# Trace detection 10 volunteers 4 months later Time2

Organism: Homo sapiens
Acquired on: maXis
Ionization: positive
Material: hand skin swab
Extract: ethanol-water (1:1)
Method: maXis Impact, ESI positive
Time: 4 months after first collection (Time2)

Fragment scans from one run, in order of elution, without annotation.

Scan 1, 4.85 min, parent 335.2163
#m/z (Th)  Int.
335.218  100.0
253.041  16.1
195.102  13.8
180.091  13.6
89.051  13.3
188.056  12.9
181.078  12.5
209.059  12.5
263.124  12.5
277.151  12.5
167.144  12.2
87.043  11.8
102.089  11.8
252.051  11.4
313.200  11.4
127.113  10.7
317.219  10.7
151.077  10.5

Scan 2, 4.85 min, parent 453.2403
#m/z (Th)  Int.
451.279  100.0
453.242  82.3
451.251  64.0
358.246  41.4
357.145  37.1
149.098  36.0
124.106  35.5
345.150  35.5
359.256  35.5
305.147  34.4
133.103  33.9
249.080  33.9
163.141  33.3
211.137  33.3
132.113  32.3
167.108  32.3
323.239  32.3
392.173  31.7

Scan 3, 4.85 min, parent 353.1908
#m/z (Th)  Int.
167.104  100.0
351.212  83.3
334.103  69.6
125.095  64.7
148.049  62.7
333.165  60.8
295.210  56.8
111.078  55.9
266.246  55.9
294.250  55.9
139.110  53.9
174.087  53.9
264.104  53.9
170.054  51.0
227.059  51.0
337.275  51.0
149.061  49.0
271.100  48.0

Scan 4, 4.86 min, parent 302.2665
#m/z (Th)  Int.
266.247  100.0
302.268  45.8
284.259  39.9
236.237  34.0
267.250  33.6
234.226  20.0
221.095  19.3
183.176  16.2
268.231  15.6
224.246  15.3
109.100  15.1
220.081  14.9
264.232  14.9
182.126  14.1
191.089  14.1
259.111  13.9
289.155  13.7
162.818  13.4

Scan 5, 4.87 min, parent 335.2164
#m/z (Th)  Int.
335.220  100.0
298.261  10.1
309.137  9.8
209.016  9.6
194.064  9.3
250.089  9.3
137.061  8.8
247.086  8.8
310.185  8.7
164.152  8.4
166.037  8.1
260.124  8.1
331.083  8.1
274.093  7.8
238.217  7.7
275.106  7.7
221.119  7.5
187.140  7.4

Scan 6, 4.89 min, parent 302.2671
#m/z (Th)  Int.
266.246  100.0
236.239  36.3
284.256  29.1
302.268  29.0
267.249  24.8
248.232  10.9
137.056  10.4
94.064  10.0
82.062  9.0
238.232  8.8
279.134  8.7
246.218  8.5
171.146  8.3
249.216  8.2
300.299  8.2
188.211  8.1
237.239  8.1
218.107  7.9

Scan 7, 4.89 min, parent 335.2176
#m/z (Th)  Int.
253.208  100.0
335.220  99.1
85.028  93.6
145.047  90.8
254.210  61.5
284.171  60.5
293.063  60.5
194.103  57.8
305.168  54.2
135.111  53.2
132.100  49.5
193.084  49.5
179.131  48.6
263.081  48.6
119.087  47.7
217.156  47.7
277.183  46.8
177.125  45.9

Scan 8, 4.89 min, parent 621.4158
#m/z (Th)  Int.
621.418  100.0
353.136  32.4
227.127  15.6
311.123  9.8
619.338  7.6
354.148  6.9
124.086  5.7
170.069  5.5
125.059  5.0
177.120  5.0
534.278  4.9
167.103  4.7
133.080  4.6
227.005  4.5
252.936  4.5
355.122  4.5
463.651  4.5
499.226  4.5

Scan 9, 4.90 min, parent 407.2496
#m/z (Th)  Int.
139.050  100.0
341.132  86.4
115.961  68.0
364.147  60.6
139.079  53.1
405.233  53.1
405.259  51.7
153.102  47.6
358.219  45.6
116.975  44.9
316.870  44.9
175.144  44.2
207.219  44.2
230.143  42.9
385.225  42.9
160.009  42.2
289.114  41.5
85.101  40.1

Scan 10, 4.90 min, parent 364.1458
#m/z (Th)  Int.
341.131  100.0
147.114  58.4
136.920  57.9
154.932  57.4
359.143  57.4
342.131  54.6
321.149  45.9
347.250  43.7
347.221  40.4
137.140  37.7
155.113  36.1
271.139  35.5
294.148  35.0
101.067  32.8
139.075  32.8
345.242  32.8
243.135  32.3
121.063  31.7

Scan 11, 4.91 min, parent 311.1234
#m/z (Th)  Int.
311.126  100.0
142.937  17.1
309.144  11.1
183.170  5.5
291.195  5.3
235.069  5.0
138.074  4.2
162.065  4.2
131.046  4.0
163.146  3.9
202.096  3.8
99.041  3.7
143.105  3.7
147.036  3.7
107.088  3.6
133.102  3.6
165.079  3.6
231.141  3.6

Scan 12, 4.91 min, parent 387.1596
#m/z (Th)  Int.
341.131  100.0
136.921  45.6
323.118  38.7
364.144  33.5
172.944  23.1
305.114  21.4
360.144  16.7
382.157  16.4
272.832  15.2
359.143  15.2
343.122  15.1
154.933  14.0
377.149  11.8
343.163  11.4
259.120  11.1
371.256  11.1
163.116  9.9
155.105  9.6

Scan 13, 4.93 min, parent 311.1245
#m/z (Th)  Int.
311.126  100.0
142.937  39.3
275.198  20.2
209.116  19.4
309.141  14.6
293.213  11.4
149.126  10.8
293.172  10.0
113.145  9.1
101.065  8.8
143.935  8.7
181.053  8.4
111.040  8.3
155.115  8.3
210.122  8.3
237.109  8.3
234.173  8.1
265.226  8.1

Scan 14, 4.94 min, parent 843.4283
#m/z (Th)  Int.
311.127  100.0
312.126  31.1
577.291  17.2
684.426  11.9
367.155  10.3
139.072  10.1
296.147  9.7
314.119  9.0
224.144  8.5
85.100  8.4
313.119  8.2
508.293  8.2
171.140  8.1
581.265  8.1
185.065  7.9
391.090  7.9
421.128  7.9
498.251  7.8

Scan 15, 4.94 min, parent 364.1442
#m/z (Th)  Int.
183.175  100.0
341.129  25.2
95.083  18.7
323.186  15.9
166.973  15.5
346.200  14.7
177.955  14.6
283.145  14.2
323.123  13.8
184.175  12.5
237.084  12.1
109.100  11.9
163.100  11.8
183.218  11.8
251.113  11.8
85.058  11.6
342.002  11.4
99.114  11.0

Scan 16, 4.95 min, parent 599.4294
#m/z (Th)  Int.
597.285  100.0
597.354  38.6
117.089  34.5
175.128  19.3
599.435  19.3
409.190  18.1
410.183  18.1
245.134  15.7
233.175  14.8
291.221  14.8
423.180  12.6
596.329  11.6
275.254  11.1
597.090  11.1
512.168  10.8
177.106  10.7
311.124  10.7
206.054  10.5

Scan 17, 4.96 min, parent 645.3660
#m/z (Th)  Int.
183.174  100.0
323.188  12.5
184.177  12.4
305.176  7.3
109.101  6.3
95.085  6.3
123.120  2.9
324.190  2.9
306.182  2.9
165.161  2.7
85.098  1.8
99.117  1.7
97.102  1.2
81.069  1.1
245.138  1.1

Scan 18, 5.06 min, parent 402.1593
#m/z (Th)  Int.
379.147  100.0
275.151  58.1
239.134  46.7
257.141  41.7
163.004  38.2
397.158  32.6
196.980  30.8
361.138  29.2
178.965  23.5
345.167  23.1
160.954  21.5
214.988  21.5
380.148  16.5
379.652  15.5
223.140  14.9
380.202  14.7
189.168  14.3
381.145  13.9

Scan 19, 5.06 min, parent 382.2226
#m/z (Th)  Int.
183.172  100.0
382.228  79.3
163.006  75.8
207.133  75.8
261.181  74.7
81.032  71.3
170.116  71.3
95.047  70.1
125.097  66.6
164.063  66.6
127.108  65.5
335.931  65.5
155.071  64.4
335.217  64.4
198.093  62.0
347.713  62.0
380.143  62.0
151.998  60.9

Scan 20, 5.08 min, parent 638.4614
#m/z (Th)  Int.
316.286  100.0
280.262  47.5
317.291  33.9
281.264  18.6
250.248  17.3
299.276  11.4
231.138  10.4
298.274  9.2
279.250  9.0
263.266  8.9
342.190  8.2
256.181  7.4
262.250  7.2
635.377  7.1
271.195  6.8
319.162  6.8
197.184  6.6
349.158  6.5

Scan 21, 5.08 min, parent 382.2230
#m/z (Th)  Int.
380.157  100.0
107.087  52.2
95.049  47.8
288.201  44.0
143.100  40.9
340.268  40.9
243.225  39.6
379.655  39.6
135.074  38.4
363.263  37.7
196.090  37.1
95.080  36.5
155.110  35.8
167.108  35.8
297.087  35.2
137.105  34.6
362.200  34.6
162.958  33.3

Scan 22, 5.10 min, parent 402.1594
#m/z (Th)  Int.
379.148  100.0
397.157  68.4
201.113  67.6
129.052  56.0
275.152  55.4
257.141  48.4
196.978  47.0
160.958  39.0
345.170  36.8
178.970  34.0
239.129  30.8
380.152  26.0
111.043  22.6
293.160  21.6
361.140  21.2
214.985  20.4
183.106  19.8
381.136  19.0

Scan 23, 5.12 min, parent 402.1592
#m/z (Th)  Int.
379.144  100.0
201.113  79.3
397.158  57.6
129.054  55.5
239.130  43.9
345.171  40.7
275.153  32.6
257.140  32.0
380.148  32.0
183.098  31.6
111.045  31.3
361.133  30.8
178.968  27.3
160.958  26.5
163.001  25.0
196.975  24.6
202.115  22.3
214.988  19.9

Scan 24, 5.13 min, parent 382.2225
#m/z (Th)  Int.
366.234  100.0
275.197  93.4
207.104  72.2
275.151  71.1
325.009  68.9
157.087  66.7
246.130  66.7
256.118  64.4
209.151  63.4
216.192  62.3
262.257  60.0
347.275  60.0
362.136  60.0
363.258  58.9
181.000  57.8
309.071  55.6
349.285  55.6
258.154  54.4

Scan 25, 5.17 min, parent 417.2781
#m/z (Th)  Int.
417.283  100.0
379.145  16.6
397.157  11.6
185.155  10.6
286.117  10.3
408.133  9.9
155.103  9.6
230.192  9.6
153.097  9.4
214.993  9.4
312.217  9.1
132.042  8.9
243.166  8.9
316.151  8.9
397.345  8.9
160.965  8.6
177.114  8.6
388.230  8.6

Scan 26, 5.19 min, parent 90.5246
#m/z (Th)  Int.
88.021  100.0
90.525  30.4
88.522  28.3
88.505  25.1
79.541  17.4
78.849  8.9
84.562  8.1
79.015  4.5

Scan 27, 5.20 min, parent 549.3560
#m/z (Th)  Int.
549.357  100.0
547.367  15.9
212.111  8.9
171.101  7.9
515.281  7.7
509.295  7.5
133.083  7.4
225.111  7.4
225.150  7.4
476.236  7.3
150.120  7.0
245.163  7.0
257.103  7.0
488.329  7.0
508.267  7.0
123.084  6.9
489.315  6.9
201.091  6.8

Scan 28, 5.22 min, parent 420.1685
#m/z (Th)  Int.
379.147  100.0
418.264  56.6
257.145  45.9
160.957  42.6
397.157  40.9
178.968  36.4
297.019  28.9
380.158  25.6
388.154  25.6
370.203  24.8
235.946  24.0
401.251  23.1
196.978  22.7
319.209  22.3
275.152  21.9
259.085  21.5
415.253  21.1
185.139  19.8

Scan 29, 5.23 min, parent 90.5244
#m/z (Th)  Int.
79.015  100.0
88.022  86.1
89.004  29.9
88.069  9.3

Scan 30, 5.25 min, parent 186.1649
#m/z (Th)  Int.
186.166  100.0
142.122  31.6
128.107  20.8
171.088  12.3
165.099  11.9
85.102  11.6
165.076  11.4
111.078  11.2
161.127  10.8
114.089  10.6
161.965  10.6
129.110  10.4
182.151  10.0
140.108  9.7
143.956  9.5
143.119  9.3
95.086  9.1
129.088  8.9

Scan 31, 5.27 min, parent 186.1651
#m/z (Th)  Int.
186.167  100.0
136.098  12.2
149.070  12.0
156.076  12.0
85.104  11.8
125.984  11.4
139.982  10.6
143.961  10.5
161.124  10.1
100.071  9.9
84.959  9.5
128.107  9.1
161.965  9.1
144.126  8.7
142.121  8.6
143.987  8.2
151.079  8.2
117.982  8.0

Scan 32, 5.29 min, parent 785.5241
#m/z (Th)  Int.
268.263  100.0
371.327  53.5
269.264  19.6
372.328  9.2
270.266  7.4
783.463  6.7
783.411  5.8
271.136  5.4
556.733  4.7
709.239  4.7
736.371  4.7
99.045  4.5
143.086  4.5
431.244  4.3
443.171  4.3
764.381  4.3
624.312  4.2
220.110  4.0

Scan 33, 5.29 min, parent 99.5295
#m/z (Th)  Int.
88.002  100.0
97.029  96.4
88.019  84.3
82.017  72.3

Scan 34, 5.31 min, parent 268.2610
#m/z (Th)  Int.
268.264  100.0
191.177  17.1
123.079  14.8
123.117  14.8
199.100  14.1
254.061  13.8
100.071  12.6
158.129  12.1
211.218  11.4
205.115  11.2
223.118  11.2
224.174  11.2
257.001  10.7
99.114  10.5
109.098  10.2
201.802  10.2
250.183  8.1
251.201  6.7

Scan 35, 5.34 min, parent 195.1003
#m/z (Th)  Int.
195.099  100.0
167.070  74.7
168.081  25.7
121.028  24.5
171.085  24.2
96.053  23.8
149.057  23.8
137.138  22.3
95.051  20.1
167.195  14.9
160.067  9.3
169.929  9.3
167.924  8.2
178.051  6.7
168.950  5.6
185.076  4.1

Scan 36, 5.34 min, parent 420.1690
#m/z (Th)  Int.
160.957  100.0
178.967  95.6
379.141  86.7
275.148  85.8
257.140  85.0
397.158  80.5
418.259  80.5
239.135  62.8
388.142  61.1
253.097  60.2
214.985  58.4
395.697  56.6
179.064  55.8
86.097  54.9
399.159  54.9
172.994  53.1
157.120  50.4
299.131  50.4

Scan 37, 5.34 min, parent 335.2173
#m/z (Th)  Int.
335.220  100.0
97.031  27.0
313.150  23.6
208.070  23.0
199.086  22.0
149.092  21.3
182.989  21.3
277.076  20.6
95.086  20.3
258.131  19.9
223.088  19.6
236.163  18.9
141.084  18.6
227.059  18.6
157.080  18.2
227.125  17.9
219.096  17.6
254.855  17.6

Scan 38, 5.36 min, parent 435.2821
#m/z (Th)  Int.
435.287  100.0
417.274  27.9
367.154  24.8
121.039  22.1
418.289  18.8
141.127  9.7
221.121  9.7
255.179  8.9
415.140  8.9
418.141  8.7
433.271  8.7
161.131  8.6
389.659  8.5
433.284  8.5
193.153  8.3
279.098  8.2
151.145  7.8
110.102  7.7

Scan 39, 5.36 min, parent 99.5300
#m/z (Th)  Int.
97.027  100.0
79.019  54.2
97.010  53.4
88.017  50.4
91.030  48.9
87.006  39.7
74.935  36.6
97.956  19.8

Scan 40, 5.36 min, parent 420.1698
#m/z (Th)  Int.
379.145  100.0
397.168  69.5
398.156  54.8
257.144  52.5
318.271  47.5
341.261  46.9
397.140  46.9
377.162  44.1
275.157  42.4
319.281  41.8
215.052  41.2
361.131  37.8
316.179  36.2
309.148  34.5
189.001  33.9
366.185  33.9
177.048  33.3
288.066  32.2

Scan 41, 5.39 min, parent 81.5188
#m/z (Th)  Int.
79.017  100.0
81.522  21.1
79.519  20.1

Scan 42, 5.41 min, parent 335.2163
#m/z (Th)  Int.
335.219  100.0
165.125  16.3
237.174  16.3
176.062  15.6
261.104  14.8
331.217  14.3
333.201  14.1
316.229  13.8
123.086  13.6
147.118  13.3
193.150  13.1
221.119  13.1
295.207  12.8
209.048  12.6
319.216  12.3
193.084  11.8
293.186  11.8
234.076  11.6

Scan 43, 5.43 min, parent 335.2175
#m/z (Th)  Int.
335.216  100.0
289.033  17.2
109.100  16.7
121.098  15.1
229.160  14.8
120.956  13.6
333.202  13.6
288.160  13.2
100.963  12.4
317.217  12.2
149.854  11.5
185.131  10.8
276.944  10.5
205.195  8.9
196.199  7.7
240.233  7.4
136.121  6.7
198.231  5.5

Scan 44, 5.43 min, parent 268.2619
#m/z (Th)  Int.
268.261  100.0
109.102  16.8
225.105  16.8
98.975  12.1
266.211  11.1
251.208  10.5
249.215  9.3
236.123  9.1
97.094  8.9
151.074  8.9
109.061  8.7
211.208  8.7
171.114  7.7
153.161  6.9
175.120  2.4

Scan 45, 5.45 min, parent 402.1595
#m/z (Th)  Int.
379.145  100.0
275.150  69.0
160.960  60.5
257.145  60.2
397.159  58.0
178.967  45.9
196.978  42.4
214.983  39.5
380.141  36.3
398.161  35.6
239.130  30.2
381.141  29.5
157.088  27.8
262.040  27.4
370.294  27.4
276.163  26.7
231.147  26.3
258.137  22.4

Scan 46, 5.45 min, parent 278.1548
#m/z (Th)  Int.
95.086  100.0
81.071  63.5
95.067  38.3
213.029  37.1
258.118  35.3
128.017  32.9
129.016  31.1
191.089  31.1
165.073  29.9
151.148  28.7
239.025  28.1
261.162  27.5
113.103  27.0
119.152  25.8
232.134  25.1
219.181  24.0
239.194  24.0
221.115  22.8

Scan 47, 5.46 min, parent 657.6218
#m/z (Th)  Int.
329.315  100.0
268.262  60.2
269.257  34.4
330.318  30.0
655.352  30.0
367.151  26.2
227.128  23.5
335.218  22.1
655.408  19.9
639.349  18.6
655.308  18.1
655.263  17.2
177.120  16.3
191.130  16.1
319.201  15.4
330.357  15.2
117.050  15.0
622.344  15.0

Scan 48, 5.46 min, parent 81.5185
#m/z (Th)  Int.
79.015  100.0

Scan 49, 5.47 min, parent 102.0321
#m/z (Th)  Int.
88.022  100.0
79.017  82.0
97.027  34.7
99.009  12.5
80.019  11.4
100.031  10.6
91.028  10.0
89.022  7.4
97.135  6.2
82.020  6.1
98.075  4.5
81.999  3.2
88.968  2.8
92.041  2.8

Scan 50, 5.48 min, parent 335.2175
#m/z (Th)  Int.
335.218  100.0
209.056  30.4
121.039  27.8
235.106  27.8
121.102  25.7
285.138  25.7
241.101  25.2
286.117  25.2
270.153  24.4
333.234  23.9
213.005  23.5
177.056  22.2
137.131  20.9
300.199  20.0
281.243  19.1
297.241  18.7
333.157  17.8
333.208  17.8

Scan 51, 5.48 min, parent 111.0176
#m/z (Th)  Int.
97.029  100.0
109.019  95.6
88.025  44.4
88.004  38.3
102.036  35.0
79.015  32.8
100.014  30.0
75.007  28.3
97.009  27.8
82.024  27.2
99.932  24.4
100.869  10.0
80.039  8.3
102.894  6.1

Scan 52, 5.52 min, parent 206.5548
#m/z (Th)  Int.
195.050  100.0
105.033  72.9
160.992  45.7
197.011  26.4
179.001  24.3
177.043  11.4
204.055  10.0
186.039  9.3
196.121  9.3
205.053  9.3
184.025  8.9
95.061  8.7
84.963  8.6
171.028  8.4
119.085  7.9
167.012  7.8
155.982  7.5
180.002  7.5

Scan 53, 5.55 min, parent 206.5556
#m/z (Th)  Int.
195.051  100.0
105.034  86.0
204.055  48.6
160.994  44.8
179.000  33.3
149.061  24.4
177.035  21.6
133.970  20.6
84.957  20.0
195.174  19.4
138.955  17.8
184.187  17.5
187.132  16.5
189.064  16.2
197.009  16.2
176.057  15.9
180.008  15.6
199.019  14.9

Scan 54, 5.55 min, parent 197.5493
#m/z (Th)  Int.
105.037  100.0
195.041  91.8
159.074  46.3
180.008  44.0
114.087  42.5
167.051  41.8
116.996  38.8
153.119  36.6
179.001  35.1
141.091  30.6
182.038  30.6
160.990  29.9
117.048  12.7

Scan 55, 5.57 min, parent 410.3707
#m/z (Th)  Int.
410.373  100.0
376.320  47.5
338.344  13.4
393.344  7.0
377.321  6.9
367.366  6.7
348.326  6.0
368.147  5.9
333.317  5.8
358.305  5.2
349.330  5.1
111.120  4.7
394.340  4.6
321.310  4.5
369.166  4.4
123.116  4.3
292.268  4.3
350.339  4.1

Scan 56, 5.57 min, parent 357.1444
#m/z (Th)  Int.
355.154  100.0
357.147  82.1
142.938  19.0
315.175  14.8
149.059  13.6
332.194  12.0
333.189  9.5
313.330  9.1
168.064  9.0
197.145  8.9
229.055  8.7
353.901  8.7
109.102  8.6
155.105  8.6
217.153  8.6
312.190  8.5
211.131  8.1
165.120  7.3

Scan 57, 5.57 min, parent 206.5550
#m/z (Th)  Int.
195.051  100.0
105.033  59.1
196.118  40.2
198.057  39.6
184.182  39.0
149.058  36.0
179.000  34.2
153.127  32.9
184.092  32.3
126.002  31.7
160.996  31.1
195.188  30.5
162.007  29.9
85.097  23.2
197.031  23.2
147.121  22.6
128.104  18.9
98.100  18.3

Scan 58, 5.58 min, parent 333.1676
#m/z (Th)  Int.
253.214  100.0
149.058  33.8
314.303  17.6
312.139  15.0
254.218  14.8
168.097  12.6
331.194  12.6
111.109  11.9
105.035  11.3
110.107  11.3
260.163  11.1
307.164  10.8
314.165  10.8
135.079  10.1
326.015  10.1
139.112  9.8
254.258  9.0
150.059  8.8

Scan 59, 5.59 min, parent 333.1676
#m/z (Th)  Int.
253.215  100.0
149.061  52.0
254.214  23.2
296.291  18.1
227.242  12.3
209.123  12.2
331.329  11.4
127.117  10.8
137.124  10.7
150.064  10.7
215.023  10.5
178.992  9.9
293.196  9.9
314.300  9.9
256.143  9.3
317.221  9.2
160.123  8.8
315.171  8.8

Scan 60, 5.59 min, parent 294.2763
#m/z (Th)  Int.
294.280  100.0
133.101  8.7
123.095  7.2
238.094  6.4
123.115  5.9
137.131  5.6
149.131  5.5
253.139  5.5
266.281  5.5
121.116  5.4
166.160  5.4
109.069  5.3
265.260  5.3
119.083  5.2
158.961  5.2
233.194  5.2
97.060  5.1
124.042  5.1

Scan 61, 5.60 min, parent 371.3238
#m/z (Th)  Int.
268.264  100.0
371.327  28.2
269.263  21.8
253.211  15.3
271.021  9.4
369.264  8.9
342.091  8.8
107.085  8.3
292.171  8.3
253.038  7.3
353.268  6.9
211.209  6.8
115.080  6.5
129.057  6.4
219.105  6.3
255.262  6.1
263.099  6.1
245.235  6.0

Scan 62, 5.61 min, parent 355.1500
#m/z (Th)  Int.
355.153  100.0
331.193  22.8
313.182  19.4
142.937  15.6
353.189  9.8
314.188  8.6
315.176  6.4
193.120  6.2
351.202  6.2
99.110  6.1
97.062  6.0
169.048  6.0
175.081  5.9
156.982  5.8
215.114  5.7
225.144  5.3
238.180  5.3
248.025  5.2

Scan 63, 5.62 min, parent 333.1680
#m/z (Th)  Int.
253.213  100.0
149.059  39.7
254.218  22.0
181.053  20.6
245.141  16.8
81.068  15.0
311.051  14.5
188.064  14.3
206.100  14.0
326.162  13.8
133.100  13.5
313.182  13.5
331.191  13.3
162.055  12.9
314.190  12.6
194.083  12.4
243.290  12.4
289.148  12.2

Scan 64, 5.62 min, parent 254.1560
#m/z (Th)  Int.
254.155  100.0
128.015  51.0
111.011  17.5
209.188  13.5
232.116  13.5
197.114  13.3
139.152  12.8
223.105  12.2
147.113  12.0
231.053  11.8
244.135  11.6
111.122  10.1
127.106  10.1
235.176  10.1
176.149  9.9
109.096  9.5
83.084  9.0
97.064  9.0

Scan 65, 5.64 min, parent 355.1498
#m/z (Th)  Int.
355.154  100.0
142.937  17.8
331.196  13.7
91.050  10.9
313.188  10.4
353.204  8.2
214.172  7.7
314.184  7.6
338.731  7.6
133.106  7.3
253.237  7.1
179.048  7.0
199.044  6.6
127.088  6.4
201.088  6.2
207.236  6.2
264.239  6.2
295.186  6.2

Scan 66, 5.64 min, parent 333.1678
#m/z (Th)  Int.
253.212  100.0
149.057  60.9
95.082  33.5
254.210  28.5
305.158  17.1
83.049  16.2
223.070  16.2
153.062  15.9
199.055  15.3
331.231  15.0
254.230  14.4
121.096  14.1
169.976  13.8
299.259  13.8
105.031  13.5
217.042  13.5
121.019  13.2
331.199  13.2

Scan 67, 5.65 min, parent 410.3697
#m/z (Th)  Int.
410.372  100.0
376.324  66.0
333.306  17.5
367.353  16.7
128.107  14.8
222.185  14.8
321.301  14.0
191.048  13.3
107.083  13.1
123.119  13.1
247.240  13.1
377.656  13.1
177.162  12.9
186.922  12.7
308.120  12.7
393.339  12.7
268.266  12.5
133.083  12.3

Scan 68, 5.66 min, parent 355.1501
#m/z (Th)  Int.
355.152  100.0
313.181  34.7
142.936  18.8
331.189  16.5
107.070  14.6
331.294  13.2
314.192  12.4
175.097  11.6
326.155  10.6
185.066  9.8
108.074  9.5
332.201  9.4
123.117  9.2
145.076  9.2
122.105  8.9
187.021  8.9
171.014  8.6
352.696  8.6

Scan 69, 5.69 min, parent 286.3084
#m/z (Th)  Int.
286.308  100.0
184.171  21.1
123.119  18.7
191.180  16.6
214.093  14.5
147.116  13.9
269.261  12.4
183.183  11.2
240.230  8.2

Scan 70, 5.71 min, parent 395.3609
#m/z (Th)  Int.
395.365  100.0
377.352  21.2
197.201  20.1
378.359  6.2
198.188  5.1
198.201  4.0
269.180  3.4
331.211  3.1
297.187  2.7
393.250  2.5
385.859  2.5
287.190  2.4
315.225  2.4
128.141  2.3
290.162  2.3
110.069  2.3
164.152  2.2
223.133  2.1

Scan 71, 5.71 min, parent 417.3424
#m/z (Th)  Int.
417.345  100.0
341.266  32.8
357.686  17.8
179.166  17.4
289.152  16.7
396.665  16.1
185.931  15.6
169.087  14.7
400.256  14.3
151.038  14.1
319.299  14.1
415.305  14.1
310.697  13.7
151.103  13.2
171.099  13.2
415.266  13.2
402.321  12.8
415.174  12.8

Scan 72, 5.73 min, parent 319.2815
#m/z (Th)  Int.
89.058  100.0
151.097  99.2
133.084  46.6
317.321  27.5
149.066  23.1
85.103  22.3
143.077  18.7
107.067  17.6
169.195  17.4
97.102  17.1
257.248  16.8
311.666  16.5
103.074  16.2
214.225  16.0
86.104  15.7
99.117  15.7
299.160  15.7
212.249  15.1

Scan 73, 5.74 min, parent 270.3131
#m/z (Th)  Int.
270.315  100.0
158.191  8.8
254.277  7.4
251.200  6.3
157.120  5.4
131.100  5.2
156.082  5.0
165.123  4.8
235.107  4.3
90.055  4.1
159.193  3.9
102.057  3.8
93.067  3.8
186.216  3.5
208.991  3.2
265.127  3.2
151.075  2.9
253.044  2.9

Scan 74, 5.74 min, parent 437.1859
#m/z (Th)  Int.
437.187  100.0
355.282  89.9
331.215  31.3
357.236  26.6
225.152  20.7
356.290  20.6
435.231  20.3
243.160  19.0
313.202  18.7
287.189  17.5
421.222  16.1
305.200  15.0
341.270  14.4
269.177  14.2
377.205  13.0
261.174  12.7
358.237  12.2
395.153  11.0
